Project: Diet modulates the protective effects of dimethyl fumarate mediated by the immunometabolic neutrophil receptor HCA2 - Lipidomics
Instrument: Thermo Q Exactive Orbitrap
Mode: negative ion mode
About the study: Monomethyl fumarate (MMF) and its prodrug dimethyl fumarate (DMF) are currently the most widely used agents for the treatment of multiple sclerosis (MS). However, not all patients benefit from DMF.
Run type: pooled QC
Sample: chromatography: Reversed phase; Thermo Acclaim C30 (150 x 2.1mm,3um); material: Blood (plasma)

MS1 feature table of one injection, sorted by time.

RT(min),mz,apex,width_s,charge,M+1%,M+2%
11.92,846.5803,2.1e5,18,-,-,-
11.92,1206.5034,1.8e5,23,1,70,32
11.92,982.5554,1.5e5,25,-,-,-
11.92,841.6508,1.4e5,14,1,52,-
11.92,914.5685,1.4e5,23,-,-,-
11.92,852.5394,1.3e5,11,1,41,-
11.92,938.6129,1.2e5,27,1,53,-
11.92,1050.5430,1.2e5,27,-,-,-
11.92,910.5211,1.1e5,12,1,52,-
11.92,1274.4884,1.1e5,25,1,82,37
11.92,1142.5799,9.8e4,25,1,59,-
11.92,900.6351,8.9e4,16,1,51,-
11.92,1074.5904,8.8e4,25,1,74,-
11.92,1356.5222,8.7e4,22,1,66,-
11.92,2008.1518,8.3e4,20,1,110,66
11.92,1145.5510,7.9e4,25,1,64,-
11.92,978.5071,7.8e4,9,-,-,-
11.92,1076.5425,7.6e4,16,-,-,-
11.92,1009.5780,6.7e4,27,1,85,-
11.92,2076.1417,6.5e4,15,1,107,-
11.92,1122.5442,5.5e4,20,-,-,-
11.92,1188.5211,5.1e4,42,-,-,-
11.92,1090.5445,5.1e4,23,-,-,-
11.92,1144.5277,4.3e4,27,-,-,-
11.92,1425.5029,4.0e4,20,-,-,-
11.92,1212.5135,3.3e4,29,-,-,-
11.97,1264.5336,2.6e5,27,1,52,24
11.97,1118.5302,9.9e4,27,-,-,-
11.97,1342.4754,8.9e4,23,1,59,-
11.97,856.6795,6.4e4,18,-,-,-
11.97,853.5829,6.3e4,12,-,-,-
11.97,1186.5210,5.8e4,24,-,-,-
11.97,344.9992,5.0e4,201,-,-,-
11.97,814.5656,4.6e4,12,-,-,-
11.97,1256.5039,3.0e4,18,-,-,-
11.99,838.5998,3.8e5,17,1,54,-
11.99,878.5557,2.1e5,12,1,40,-
11.99,1332.5221,1.5e5,27,1,56,27
11.99,946.5445,9.7e4,12,1,60,-
11.99,1400.5095,8.5e4,27,1,73,-
